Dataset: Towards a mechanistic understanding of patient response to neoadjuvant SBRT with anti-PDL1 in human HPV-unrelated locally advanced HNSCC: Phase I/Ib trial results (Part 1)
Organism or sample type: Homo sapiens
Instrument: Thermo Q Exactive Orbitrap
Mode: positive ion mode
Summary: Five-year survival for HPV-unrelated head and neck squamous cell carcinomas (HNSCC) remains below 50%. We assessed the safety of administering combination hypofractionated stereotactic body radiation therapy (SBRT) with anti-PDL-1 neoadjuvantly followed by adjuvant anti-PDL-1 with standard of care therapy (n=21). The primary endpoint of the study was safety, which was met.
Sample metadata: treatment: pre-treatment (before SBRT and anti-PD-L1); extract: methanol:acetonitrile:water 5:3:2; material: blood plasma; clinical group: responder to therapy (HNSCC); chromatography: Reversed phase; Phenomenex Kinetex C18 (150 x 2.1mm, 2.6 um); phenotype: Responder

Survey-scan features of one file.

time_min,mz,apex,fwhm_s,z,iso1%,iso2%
2.59,162.066,1.0e4,19,-,-,-
2.59,497.343,1.0e4,5,-,-,-
2.59,137.065,9.9e3,7,-,-,-
2.59,430.379,9.8e3,7,-,-,-
2.59,228.232,8.8e3,4,-,-,-
2.59,111.044,7.8e3,8,-,-,-
2.60,256.263,9.5e3,25,-,-,-
2.60,147.056,8.8e3,11,-,-,-
2.60,100.027,8.2e3,7,-,-,-
2.60,216.088,6.7e3,3,-,-,-
2.61,360.362,1.2e4,3,-,-,-
2.61,116.046,1.2e4,23,-,-,-
2.61,269.107,1.1e4,4,-,-,-
2.61,138.906,1.0e4,7,-,-,-
2.61,841.527,8.5e3,4,-,-,-
2.61,159.084,8.4e3,6,-,-,-
2.61,180.113,7.7e3,4,-,-,-
2.61,127.106,7.1e3,4,-,-,-
2.61,158.964,1.2e4,22,-,-,-
2.61,156.065,1.1e4,41,-,-,-
2.61,72.058,7.8e3,4,-,-,-
2.63,135.003,2.1e4,28,-,-,-
2.63,380.337,1.8e4,5,-,-,-
2.63,424.363,1.7e4,5,-,-,-
2.63,430.390,1.4e4,3,-,-,-
2.63,153.139,9.3e3,5,-,-,-
2.63,184.957,8.6e3,3,-,-,-
2.63,236.998,8.5e3,6,-,-,-
2.63,754.534,8.4e3,4,-,-,-
2.63,85.062,7.0e3,4,-,-,-
2.63,134.045,1.2e4,19,-,-,-
2.63,538.149,1.1e4,6,-,-,-
2.64,113.060,5.6e4,22,-,-,-
2.64,336.310,1.5e4,3,-,-,-
2.64,752.557,9.7e3,7,-,-,-
2.64,124.076,9.6e3,5,-,-,-
2.65,170.081,1.2e4,38,-,-,-
2.65,166.086,1.2e4,20,-,-,-
2.65,101.048,1.1e4,8,-,-,-
2.66,391.284,9.8e3,8,-,-,-
2.67,428.373,1.6e5,4,1,34,-
2.67,108.081,2.4e4,6,-,-,-
2.67,140.127,8.1e3,18,-,-,-
2.68,96.922,2.4e4,12,-,-,-
2.68,454.388,1.9e4,5,-,-,-
2.68,112.896,1.8e4,8,-,-,-
2.68,523.358,1.1e4,2,-,-,-
2.68,83.040,2.6e4,6,-,-,-
2.68,154.990,1.1e4,11,-,-,-
2.68,189.077,8.0e3,6,-,-,-
2.69,120.056,1.0e5,27,-,-,-
2.69,170.056,1.3e4,26,-,-,-
2.69,192.101,1.0e4,19,-,-,-
2.69,86.072,9.4e3,5,-,-,-
2.69,352.321,9.1e3,2,-,-,-
2.69,180.065,7.6e3,3,-,-,-
2.69,196.119,7.3e3,4,-,-,-
2.70,122.925,2.0e4,8,-,-,-
2.70,132.987,1.5e4,40,-,-,-
2.70,797.585,1.1e4,11,-,-,-
2.70,281.165,1.1e4,6,-,-,-
2.70,570.457,1.0e4,5,-,-,-
2.70,126.030,8.8e3,7,-,-,-
2.70,123.972,8.0e3,3,-,-,-
2.70,110.035,7.3e3,4,-,-,-
2.70,526.431,1.9e4,4,-,-,-
2.71,482.405,2.5e4,4,-,-,-
2.71,124.059,8.8e3,7,-,-,-
2.71,216.124,8.0e3,2,-,-,-
2.72,129.102,8.9e3,4,-,-,-
2.73,429.088,9.5e3,9,-,-,-
2.73,174.128,7.3e3,7,-,-,-
2.73,106.040,8.0e3,6,-,-,-
2.73,72.058,7.9e3,3,-,-,-
2.73,294.101,6.8e3,3,-,-,-
2.74,555.176,2.5e4,6,-,-,-
2.74,136.075,1.5e4,9,-,-,-
2.74,538.149,1.4e4,5,-,-,-
2.74,356.070,1.1e4,11,-,-,-
2.74,152.045,9.2e3,5,-,-,-
2.74,227.104,8.9e3,4,-,-,-
2.75,281.247,2.3e4,2,-,-,-
2.75,136.112,1.2e4,17,-,-,-
2.75,394.352,3.0e4,7,-,-,-
2.75,769.554,2.7e4,4,-,-,-
2.75,438.378,2.6e4,6,-,-,-
2.75,350.326,2.3e4,8,-,-,-
2.75,518.322,1.0e4,10,-,-,-
2.75,180.065,7.7e3,2,-,-,-
2.76,520.339,7.2e4,23,1,31,-
2.76,809.586,6.6e4,7,1,34,-
2.76,804.550,4.5e4,22,-,-,-
2.76,796.581,2.8e4,5,-,-,-
2.76,542.321,2.4e4,7,-,-,-
2.76,367.991,2.1e4,14,-,-,-
2.76,828.550,2.0e4,7,1,51,-
2.76,840.525,1.8e4,12,-,-,-
2.76,381.986,1.7e4,15,-,-,-
2.76,795.571,1.6e4,21,2,61,-
2.76,431.352,1.6e4,7,-,-,-
